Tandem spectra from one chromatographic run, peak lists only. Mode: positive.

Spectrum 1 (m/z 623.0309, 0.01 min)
623.0305 100
540.0051 91
558.0148 46
477.9872 43
415.9675 24
455.9858 17
413.9763 16
331.9539 16
475.9932 16
373.9669 15
393.9705 14
541.0141 13
457.9766 12
310.9968 10
351.9597 10
125.9925 10
391.9782 9
395.9633 9
123.9959 8
494.0054 8
204.9730 7
433.9816 7
327.9611 6
269.9320 6
550.8688 6
352.0186 6
245.9384 6
274.9309 6

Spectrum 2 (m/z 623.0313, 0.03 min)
623.0309 100
540.0063 89
477.9877 57
393.9716 24
475.9957 24
541.0079 19
558.0148 18
331.9533 18
455.9839 18
413.9746 18
289.9416 16
351.9595 14
415.9741 13
353.9539 12
411.9758 11
270.9850 11
371.9619 10
457.9817 10
269.9333 9
125.9906 9
457.0014 9
354.9388 8
309.9525 8
316.9420 7
329.9626 7
334.9372 7
243.9431 7
269.9910 7

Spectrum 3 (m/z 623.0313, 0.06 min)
540.0043 100
623.0322 78
558.0167 33
477.9883 30
475.9892 29
413.9771 19
541.0045 18
478.9881 17
415.9680 17
455.9835 16
393.9736 15
457.9802 13
311.9461 12
351.9647 12
125.9954 11
331.9484 11
352.9583 10
395.9692 9
291.9331 9
329.9565 9
411.9740 8
290.9232 8
373.9741 8
287.9508 7
559.0226 7
576.1408 7
249.9903 7
289.9411 7

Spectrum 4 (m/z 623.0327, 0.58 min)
623.0331 100
540.0065 85
477.9900 52
558.0171 45
415.9683 31
475.9955 31
373.9655 21
455.9882 20
329.9573 19
331.9535 17
413.9780 17
541.0102 16
457.9823 13
354.9300 13
520.0067 13
393.9734 13
559.0108 12
125.9889 11
478.9920 9
167.9371 9
352.9362 9
476.9805 9
168.0058 9
353.9533 9
290.9226 9
351.9577 9
497.9981 9
494.0026 8

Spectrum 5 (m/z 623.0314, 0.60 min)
623.0299 100
540.0085 65
477.9888 38
455.9893 32
558.0211 31
351.9542 22
475.9922 22
393.9723 21
329.9544 14
413.9781 14
289.9478 12
125.9924 10
287.9475 10
269.9377 10
541.0086 9
333.9498 8
310.9352 7
394.9721 7
349.9616 7
457.9849 7
478.9887 6
136.0545 6
415.9753 6
105.9856 6
373.9692 6
540.0809 6
282.2505 6
303.9906 6

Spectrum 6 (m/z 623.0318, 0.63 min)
540.0079 100
623.0316 99
477.9879 46
558.0192 40
455.9908 36
457.9831 18
415.9741 15
331.9539 14
413.9750 13
351.9615 13
353.9572 13
329.9550 12
478.9776 11
475.9914 11
289.9378 11
287.9494 9
541.0055 9
495.9921 9
333.9525 9
352.9437 9
391.9803 8
602.0168 8
290.9340 8
362.2761 8
248.9172 8
373.9599 8
473.0596 7
456.9933 7

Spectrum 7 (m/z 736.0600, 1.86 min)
644.0143 100
645.0090 26
115.0382 15
436.9774 13
646.0223 12
369.8100 12
594.0665 12
452.4241 12
594.9631 11
285.1534 11
570.8146 11
480.9959 11
687.8107 11
648.3853 10
648.6080 10
586.9656 10
604.9494 9
589.8394 9
572.8729 8
633.6193 8
552.7416 8
374.8539 8
419.0356 8
620.7010 8
664.7454 8
388.8098 7
485.0107 7
650.6752 7

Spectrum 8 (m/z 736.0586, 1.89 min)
644.0125 100
115.0396 18
215.0733 14
260.1550 12
220.9285 12
645.0119 11
341.0160 11
203.0319 11
345.8899 10
474.8251 10
615.0385 9
642.4918 9
458.8313 9
620.0723 9
495.3930 9
412.8167 8
528.8392 8
382.9914 8
545.8698 8
645.0643 8
575.8123 7
569.0445 7
648.4460 7
579.7878 7
583.7193 7
422.8326 6
635.6925 6
643.9336 6

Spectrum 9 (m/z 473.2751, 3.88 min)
229.1549 100
120.0825 31
217.1335 28
245.1278 28
230.1577 23
218.1393 16
473.2728 15
200.0912 14
376.2213 13
153.0175 13
136.0847 13
183.1100 13
126.0571 12
230.1213 12
183.1507 12
279.1767 12
123.1172 11
301.0917 11
361.2060 11
202.1067 11
264.1458 11
148.0783 11
466.2786 11
230.0984 10
155.0801 10
245.0915 10
372.2030 10
269.8364 9

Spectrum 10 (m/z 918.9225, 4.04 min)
223.1070 100
384.2993 64
637.0409 50
744.8268 47
908.9703 45
342.1620 45
789.0443 45
336.1955 43
777.7220 43
295.9926 41
786.9907 41
569.0488 41
696.7485 40
513.2663 39
579.2896 39
884.8600 39
751.3240 37
841.7648 36
204.0839 36
369.2365 36
751.7000 36
575.2872 35
731.3849 34
768.2872 31
790.9830 31
905.7249 31
628.9040 30
702.0529 30

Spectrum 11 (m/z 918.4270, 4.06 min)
283.1261 100
374.2075 99
676.0063 84
375.0308 81
602.3216 81
817.5175 77
688.3318 71
851.7316 71
777.5339 69
387.2120 67
866.8995 66
336.1912 64
786.9966 64
503.1211 63
521.0554 63
440.2828 62
694.8663 62
736.3448 62
536.2796 60
887.4225 60
533.2686 59
808.3735 59
203.0516 56
691.9664 56
787.8723 56
905.4500 56
787.7664 55
836.7952 53

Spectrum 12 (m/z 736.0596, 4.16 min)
644.0105 100
115.0389 23
645.0146 22
376.1861 15
606.1859 14
397.0602 13
418.1320 12
538.7814 11
554.5695 10
533.2679 10
116.0466 10
644.2819 10
242.1504 9
442.0860 9
633.0479 9
661.0695 9
700.8571 9
444.8153 9
357.2269 8
387.9942 8
493.8668 8
510.0778 8
625.7518 8
646.0073 8
324.7431 8
373.2002 8
355.1710 8
430.9268 8

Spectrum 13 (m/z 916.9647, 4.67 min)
871.6237 100
359.2743 92
203.1395 82
379.1884 82
721.1908 82
806.4214 76
387.0244 74
826.9628 66
723.2796 64
648.8611 62
577.0912 61
673.7550 59
758.7585 57
825.7114 57
735.0565 55
827.0085 54
581.9100 53
825.0375 53
767.8091 50
822.9719 50
639.2961 47
779.0093 46
846.0444 46
292.2224 45
326.1817 45
585.3629 43
528.8345 42
550.7059 39

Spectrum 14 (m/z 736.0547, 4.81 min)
644.0085 100
115.0393 22
326.9290 20
645.0172 17
421.1501 16
464.1863 16
507.1557 16
226.9312 16
284.1573 16
422.9960 16
210.1315 16
428.9614 16
576.3370 16
421.2643 15
579.8691 15
151.0078 15
281.0296 14
244.0942 13
338.1953 13
184.1687 13
631.0200 13
473.9072 13
523.3087 13
337.9504 13
430.9853 13
331.1911 12
362.8438 12
645.9984 12

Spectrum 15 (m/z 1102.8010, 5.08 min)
562.8972 100
564.8954 38
560.8929 37
542.9128 26
563.9036 21
540.9196 14
500.7211 12
566.8560 10
1094.9127 10
563.1563 9
674.7877 9
201.1189 8
241.1405 8
286.1753 8
565.8851 8
474.9899 8
603.9136 8
183.9530 8
566.9081 8
538.9185 8
543.9200 8
735.7522 8
970.4048 8
541.9106 7
586.8993 7
1098.0394 7
429.5217 7
564.0530 7

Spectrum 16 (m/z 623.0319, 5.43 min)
623.0321 100
540.0030 93
477.9879 48
455.9867 34
415.9729 33
558.0161 29
541.0098 28
413.9799 17
475.9980 17
559.0027 15
393.9738 15
290.9234 14
416.9643 12
352.9667 11
333.9482 11
311.9467 10
558.0818 10
478.9785 10
411.9969 9
287.9495 9
495.9982 9
268.9852 8
464.6958 8
243.9419 8
396.0522 8
303.0588 8
398.9681 8
608.9697 7

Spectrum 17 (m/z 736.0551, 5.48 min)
644.0116 100
645.0087 23
421.2557 18
115.0372 15
438.6656 15
343.2180 14
402.1946 13
371.2062 12
687.2938 12
275.1256 12
177.0017 12
281.1859 12
530.8381 11
478.9659 11
480.4984 11
354.2951 11
526.9796 11
168.1447 11
456.2837 11
164.9254 10
535.2623 10
641.2521 10
310.9090 10
339.1863 10
499.8089 10
541.1329 9
591.6409 9
603.9761 9

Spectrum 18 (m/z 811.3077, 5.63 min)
425.1350 100
426.1412 30
427.1387 21
563.0424 13
580.0454 12
127.0409 12
425.2255 12
184.0710 11
105.9710 11
138.0581 11
246.9907 11
303.2594 11
648.0352 10
152.0745 10
308.6662 10
425.1807 10
409.1582 9
116.9134 9
515.1502 9
591.8922 9
363.1122 9
509.2373 9
399.1192 8
572.6770 8
416.9258 8
96.9274 8
597.0928 8
700.9943 8

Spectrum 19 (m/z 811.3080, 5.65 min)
425.1342 100
426.1368 29
410.1688 16
427.1338 16
525.2794 12
86.1098 12
409.1696 11
678.9660 11
289.1619 10
184.1066 10
551.5015 10
378.2444 9
722.0130 9
194.0802 9
428.1342 9
428.4797 9
429.2125 9
300.1729 8
526.9984 8
292.0321 8
319.0445 8
184.0676 8
677.0250 8
771.2776 8
727.6592 8
682.9498 8
158.9082 7
192.7891 7

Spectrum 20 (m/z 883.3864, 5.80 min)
453.1893 100
454.1867 39
455.1932 15
603.5318 8
453.2740 7
133.0676 5
298.2094 5
337.2379 5
228.9779 5
328.7643 4
881.0737 4
454.2606 4
417.1736 4
183.8773 4
258.2569 4
369.2556 4
444.3085 4
422.8444 4
457.0569 4
483.0379 4
456.4834 4
463.1201 3
259.1297 3
283.0691 3
316.2030 3
441.2175 3
680.7900 3
227.0958 3

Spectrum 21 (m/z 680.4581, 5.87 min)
680.4626 100
188.1090 37
514.4241 37
434.9348 32
299.1540 32
505.0934 32
654.3405 30
563.2874 30
499.9510 29
502.9691 29
599.0081 29
269.0008 28
315.1433 28
470.3820 28
497.3365 26
380.8232 25
527.1165 25
453.1765 24
424.1860 24
486.3068 23
343.6821 23
493.2267 23
559.1433 22
426.9006 21
538.4864 21
136.0779 20
142.9495 20
380.9861 20

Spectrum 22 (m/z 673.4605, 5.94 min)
359.2172 100
341.2063 60
360.2175 25
342.2130 16
357.2342 8
341.9225 8
656.4365 8
224.1186 8
242.2771 8
437.9243 8
335.1879 8
288.7997 7
413.1429 7
100.9807 7
357.1703 7
209.7883 7
358.0988 7
132.1045 7
265.2711 7
359.2956 7
297.0155 7
175.1288 6
431.7687 6
338.2347 6
320.9957 6
359.2702 6
362.2373 6
493.1158 6

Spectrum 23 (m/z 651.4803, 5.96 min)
337.2352 100
338.2390 22
335.2158 11
319.2224 6
336.2198 6
339.2492 5
337.2889 4
339.3181 4
337.1538 3
119.0835 3
292.9395 3
196.1403 3
254.1523 3
336.0677 3
124.9969 3
453.1893 3
465.7675 3
437.1598 3
281.2159 2
347.0179 2
263.1224 2
475.2405 2
241.0598 2
537.0667 2
451.1392 2
617.4464 2
354.9727 2
333.6735 2

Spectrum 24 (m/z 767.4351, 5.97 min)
453.1880 100
454.1888 21
455.1922 19
110.0594 9
483.2432 9
283.2095 9
625.5533 9
187.1288 8
278.0779 8
452.2545 8
565.6584 8
300.1554 8
614.0226 8
675.0139 8
454.2859 8
170.1172 8
171.1117 8
536.1089 7
161.1309 7
429.2203 7
483.2869 7
317.1793 7
142.9472 7
420.9947 7
515.0059 7
522.0583 7
448.2390 7
451.1941 7

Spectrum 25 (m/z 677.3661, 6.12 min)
437.1931 100
438.1980 32
439.1961 25
266.1234 8
371.2026 8
234.9847 8
380.0287 8
441.4515 8
428.9735 7
501.1611 7
440.8544 7
462.1924 7
130.9990 7
453.1761 7
111.1130 7
285.9191 7
313.0650 7
416.2364 7
135.0824 6
165.0582 6
311.9686 6
201.1216 6
174.0968 6
577.4969 6
584.2405 6
385.6567 6
438.0439 6
438.8075 6

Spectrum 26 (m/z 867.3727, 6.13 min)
453.1663 100
454.1707 33
455.1691 14
437.1922 10
453.2372 6
438.2061 6
454.3197 5
396.0113 4
453.9011 4
166.9842 4
456.8442 4
355.1711 4
235.9332 4
774.0339 4
409.6638 4
212.8515 4
662.9979 4
539.0123 4
209.0061 3
454.2414 3
608.5606 3
332.8097 3
334.8909 3
660.4922 3
641.2519 3
244.0908 3
447.5153 3
204.0838 3

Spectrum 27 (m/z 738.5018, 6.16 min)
437.1946 100
738.5043 58
644.0175 32
438.1971 17
210.1197 15
184.0821 15
152.0132 15
629.3324 15
577.5251 13
168.1421 13
516.7847 12
120.9672 12
491.1363 12
439.1988 12
466.8448 12
639.0289 12
291.2068 11
697.4934 10
725.4829 10
384.2718 10
164.0023 10
694.0432 10
264.8244 9
453.1680 9
736.6678 9
487.2277 8
510.7650 8
644.9343 8

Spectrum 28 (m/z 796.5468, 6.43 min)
796.5497 100
437.2641 15
585.9886 14
642.5772 14
144.0689 13
665.0528 13
80.9472 12
711.0040 12
175.1397 12
538.9669 10
391.2909 10
207.0281 9
788.2129 9
467.8294 9
761.0873 9
212.8460 9
553.0668 9
569.9979 9
337.2710 8
644.0009 8
700.9687 8
703.0175 8
371.1606 8
425.2352 8
473.9244 8
199.0213 7
286.9925 7
650.7714 7

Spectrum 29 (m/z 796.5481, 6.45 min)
796.5479 100
375.7780 31
161.1285 23
499.0674 22
358.1523 22
256.2007 21
123.1166 21
739.0552 20
619.0972 20
711.0675 19
213.1535 18
480.8736 17
652.9638 17
176.1355 16
435.9349 16
794.6663 16
549.9922 16
583.0373 16
663.9920 15
715.9207 15
730.8317 15
184.0715 15
250.9619 15
734.0541 14
472.8690 13
553.3539 13
643.0559 13
367.2569 13

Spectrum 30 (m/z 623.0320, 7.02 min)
623.0317 100
540.0085 61
477.9917 37
393.9681 33
475.9950 31
558.0180 28
415.9747 18
541.0045 16
455.9842 14
413.9748 14
559.0223 13
283.0147 13
331.9525 12
327.3459 12
456.0482 11
349.9609 11
373.9649 11
125.9901 11
269.9376 10
184.0957 8
266.9315 8
412.0495 8
457.9864 8
142.9496 8
204.9746 8
620.5175 8
311.9513 7
265.0077 7

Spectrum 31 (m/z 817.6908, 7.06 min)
184.0735 100
185.0777 16
130.0475 14
472.0439 12
183.0024 11
457.1678 11
583.4023 11
579.1417 10
187.0202 10
421.2276 10
124.9992 9
308.2896 9
453.0586 9
762.5085 9
623.3087 9
540.7914 8
346.3299 8
341.3023 8
815.5468 8
756.5698 7
633.5848 7
675.5311 7
777.7115 7
124.0454 7
675.6165 7
724.2904 7
422.2400 6
771.4930 6

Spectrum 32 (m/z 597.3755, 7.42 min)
319.2229 100
320.2274 30
301.1431 29
184.0661 11
595.3762 10
302.1484 9
321.2334 8
121.0635 6
156.1264 6
171.0754 6
89.0639 6
137.1022 5
368.6753 5
342.0077 5
427.1968 5
461.2655 5
95.0985 5
187.0718 5
126.9446 5
341.1847 5
563.1464 5
262.0918 5
517.1241 5
97.0625 4
183.1341 4
201.0483 4
245.0796 4
261.0758 4

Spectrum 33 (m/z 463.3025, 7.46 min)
463.3016 100
353.2057 30
143.0922 16
127.0297 14
140.0694 12
457.1928 12
137.0463 12
126.1016 12
377.3362 12
461.5214 12
166.1197 11
199.0937 11
291.0749 11
148.1075 10
156.0766 10
235.1309 10
407.0047 10
113.0490 10
121.0591 10
323.2477 10
179.0998 10
222.9420 10
318.2068 10
391.1214 9
341.1955 9
401.3100 9
417.1572 9
337.1583 9

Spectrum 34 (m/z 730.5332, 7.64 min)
184.0725 100
589.5092 36
590.5243 34
592.5367 17
149.1351 15
185.0735 14
728.4961 13
311.1652 13
135.1217 13
633.5241 12
626.2253 12
120.9630 12
135.0409 12
591.5306 12
546.7804 12
425.8873 11
527.8206 11
346.2337 11
623.9541 11
727.5665 11
409.2983 11
426.2935 11
279.0934 10
716.5593 10
478.3227 10
356.9420 9
615.5562 9
334.9241 9

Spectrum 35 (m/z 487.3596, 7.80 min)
487.3612 100
141.0734 14
149.1399 14
147.0498 12
184.0660 12
309.1555 12
484.3714 11
279.7711 11
253.0413 11
321.1604 10
238.1307 9
328.1122 9
344.2021 9
478.2484 9
261.1592 9
203.0714 9
389.1780 9
260.1707 9
217.2006 8
371.1871 8
483.0510 8
484.4545 8
385.2390 8
483.1996 8
443.2156 7
344.2279 7
265.2776 7
343.2181 7

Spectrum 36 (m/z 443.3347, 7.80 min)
443.3326 100
283.2624 36
341.3242 27
340.3158 25
85.0652 20
385.1259 14
440.4155 13
167.0331 13
278.3233 13
184.0714 13
300.2816 13
165.1680 12
357.1107 10
188.9552 10
300.3346 10
247.1283 9
185.9939 9
282.2804 9
284.2647 8
333.2198 8
156.9770 8
237.0521 8
337.1831 8
303.8587 7
370.2877 7
399.2620 7
285.2774 6
375.2732 6

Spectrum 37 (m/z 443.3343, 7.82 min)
443.3348 100
340.3205 25
283.2615 24
341.3216 21
123.1127 19
86.0671 11
198.8836 10
124.1205 9
164.9355 9
441.3424 8
430.3782 8
191.0265 7
136.9322 7
120.9912 7
249.2326 7
226.1560 7
370.0159 7
342.3346 7
357.1518 7
184.0713 6
300.2930 6
371.1984 6
240.2364 6
213.9492 6
184.9894 5
198.1582 5
362.3662 5
363.9800 5

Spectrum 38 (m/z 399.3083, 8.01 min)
399.3086 100
115.0338 9
296.2899 8
190.9605 8
250.0052 8
352.3184 7
184.0794 7
341.2027 7
190.1593 6
313.2019 6
157.0989 6
159.1210 6
125.0968 5
137.1370 5
179.0758 5
331.3209 5
151.1151 5
383.2476 4
284.2675 4
220.8661 3
339.2411 3
365.7875 3

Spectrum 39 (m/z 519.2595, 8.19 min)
519.2604 100
308.1155 19
363.1652 18
307.1013 15
151.0833 13
275.0035 13
499.3245 12
177.0705 12
178.9934 12
296.1976 11
219.1355 11
140.9034 11
163.1178 11
383.2126 11
184.0686 11
172.1168 10
267.9716 10
172.0542 10
251.0404 10
211.0602 10
367.3404 10
334.3382 9
274.1768 9
516.3465 9
360.3485 9
177.1604 9
321.2422 9
516.2426 9

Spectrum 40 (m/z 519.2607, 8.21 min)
519.2606 100
363.1704 14
164.9408 14
132.0111 12
120.0073 12
364.1682 11
255.0850 11
235.2194 10
252.0589 10
307.1007 10
287.1406 9
342.2062 9
516.3921 9
420.2285 8
250.0777 8
273.1378 8
517.3433 8
308.1568 8
173.0911 8
244.8773 7
251.0469 6
365.1874 6
516.3560 6
318.2425 6
516.6722 6
505.6524 5
276.0497 5
392.2429 5

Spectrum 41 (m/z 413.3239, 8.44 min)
413.3239 100
184.0709 15
87.1033 14
312.2569 14
171.1093 14
115.0404 13
324.3284 13
313.2799 13
95.0831 11
162.1218 11
99.0764 10
135.1218 10
322.1234 10
203.1141 10
356.2665 10
177.1581 9
107.0832 9
142.0291 9
278.2805 9
202.1096 9
245.2199 9
217.1072 9
328.2963 8
181.0420 8
319.2009 7
168.0780 7
199.1420 7
400.2481 6

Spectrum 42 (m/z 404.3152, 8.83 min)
120.0842 100
182.0857 56
184.0712 47
166.0846 38
111.0397 32
121.0680 29
182.0624 29
121.0866 27
316.1821 25
183.0939 24
264.2637 24
119.0489 23
322.3266 23
199.1251 22
196.1071 22
186.0510 21
283.1931 21
127.1083 21
122.0147 20
221.0999 20
248.1640 20
283.2667 20
402.2827 20
329.1431 19
124.9970 19
303.8451 19
387.3491 18
184.8896 18

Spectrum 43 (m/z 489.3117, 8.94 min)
489.3118 100
228.1786 10
147.1181 9
487.3685 9
455.4564 8
114.0510 7
323.0836 7
157.0914 7
161.0755 7
98.9814 6
363.1731 6
487.3130 6
111.0439 6
221.1530 6
135.1182 6
184.0729 6
277.1308 6
429.2783 6
132.1025 6
319.2184 6
421.3336 6
448.1930 6
307.1071 6
317.2397 6
447.3139 6
377.2862 5
379.1496 5
161.1386 5

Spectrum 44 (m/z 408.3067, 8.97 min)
164.1062 100
184.0750 74
250.1853 53
267.2173 51
178.1234 48
95.0302 37
108.0438 37
152.0354 37
361.3153 36
287.9023 35
123.0488 34
337.2452 34
283.2664 34
182.0824 33
180.1736 32
264.2699 32
140.9932 31
265.2744 28
293.1998 28
123.1105 27
195.0924 27
347.3736 27
248.1575 25
98.0580 25
334.3238 25
177.2134 24
225.0365 24
145.0487 24

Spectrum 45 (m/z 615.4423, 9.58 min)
615.4445 100
613.5690 23
102.0697 17
178.1088 16
458.3620 14
100.0759 14
239.1345 13
101.0718 13
121.0590 13
312.2982 12
331.1652 12
87.0585 11
184.0766 11
612.3534 11
613.4164 11
358.0538 11
405.3217 11
100.1117 10
155.0872 10
336.2745 10
417.2299 9
613.3469 9
246.9656 9
343.1808 8
481.3394 8
535.4597 8
559.3827 8
133.0957 8

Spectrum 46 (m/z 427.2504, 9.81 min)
179.0002 100
180.9795 63
194.9958 56
164.9861 55
196.9745 55
197.0104 51
195.9948 51
214.9879 49
229.0037 43
210.9911 41
247.0641 31
179.9991 30
198.9895 29
427.2507 29
265.0824 25
261.0804 25
216.9867 25
263.0645 24
213.0068 23
181.9810 21
281.0709 19
215.9835 18
182.9752 16
339.6622 16
230.9879 16
248.0623 15
266.1231 15
178.1592 15

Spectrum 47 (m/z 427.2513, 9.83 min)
179.0004 100
197.0114 61
164.9854 51
194.9953 51
214.9867 47
247.0638 40
229.0009 36
180.9817 35
213.0083 32
265.0745 26
210.9893 25
195.9932 24
198.9893 24
427.2496 23
196.9757 21
247.0144 18
179.9999 17
281.0676 16
165.9883 15
263.0568 13
261.0775 13
211.9853 11
279.0887 11
267.0732 11
282.0610 10
279.0522 10
182.9945 9
216.9969 9

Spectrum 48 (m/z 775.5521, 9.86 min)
184.0732 100
117.0922 52
175.1327 44
186.1232 37
215.1458 33
117.1099 24
233.1759 23
756.5490 21
757.5569 20
118.0921 18
157.1215 15
291.2210 14
633.5757 13
146.9799 12
185.0787 12
621.4272 12
773.5753 12
235.2163 11
693.9755 11
273.1837 11
259.2033 10
253.1741 10
385.2663 10
487.3026 10
258.1642 10
649.1594 10
755.5690 10
503.3037 10

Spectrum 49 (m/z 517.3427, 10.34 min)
363.1690 100
307.1075 91
251.0457 43
364.1746 33
419.2341 31
515.3553 31
308.1118 11
253.0552 9
309.1062 9
234.2201 8
515.4514 8
252.0477 8
307.1432 8
395.6591 8
397.3849 8
364.0367 8
364.2302 8
234.0376 8
514.3828 8
349.0981 7
473.1319 7
325.1153 7
389.2991 7
515.2671 7
111.0793 7
445.3939 7
388.3192 7
281.3023 6

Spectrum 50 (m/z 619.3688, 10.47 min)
619.3640 100
540.0055 100
477.9873 51
475.9923 37
264.2613 32
331.9558 30
353.9607 29
541.0103 27
558.0089 25
225.9408 24
455.9909 24
457.9708 24
542.9700 23
351.9632 22
193.1644 22
415.9732 22
338.3357 20
455.9268 20
393.9661 20
478.7699 20
600.5756 20
352.9567 20
354.3537 20
616.5790 20
217.1214 19
309.9597 19
537.8637 19
126.9423 18

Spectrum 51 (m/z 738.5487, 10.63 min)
738.5497 100
120.9682 19
184.0740 18
164.0086 18
735.4532 12
577.5227 11
599.4986 8
697.4725 7
600.5119 6
625.3575 5
736.4804 5
597.4787 5
98.9795 4
575.5009 4
117.0930 4
239.2367 4
603.5369 4
681.3515 3
165.0152 3
578.5212 3
83.0968 3
469.3360 3
193.0820 3
295.1797 3
377.2288 3
378.3570 3
510.2901 3
138.9778 3

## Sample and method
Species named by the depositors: Homo sapiens
Instrument: maXis
Preparation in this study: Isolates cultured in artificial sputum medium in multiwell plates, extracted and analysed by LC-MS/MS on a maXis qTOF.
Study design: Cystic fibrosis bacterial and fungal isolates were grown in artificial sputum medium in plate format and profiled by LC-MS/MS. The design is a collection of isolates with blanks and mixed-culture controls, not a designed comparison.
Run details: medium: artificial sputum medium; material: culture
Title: CF Strains ASM Media
MassIVE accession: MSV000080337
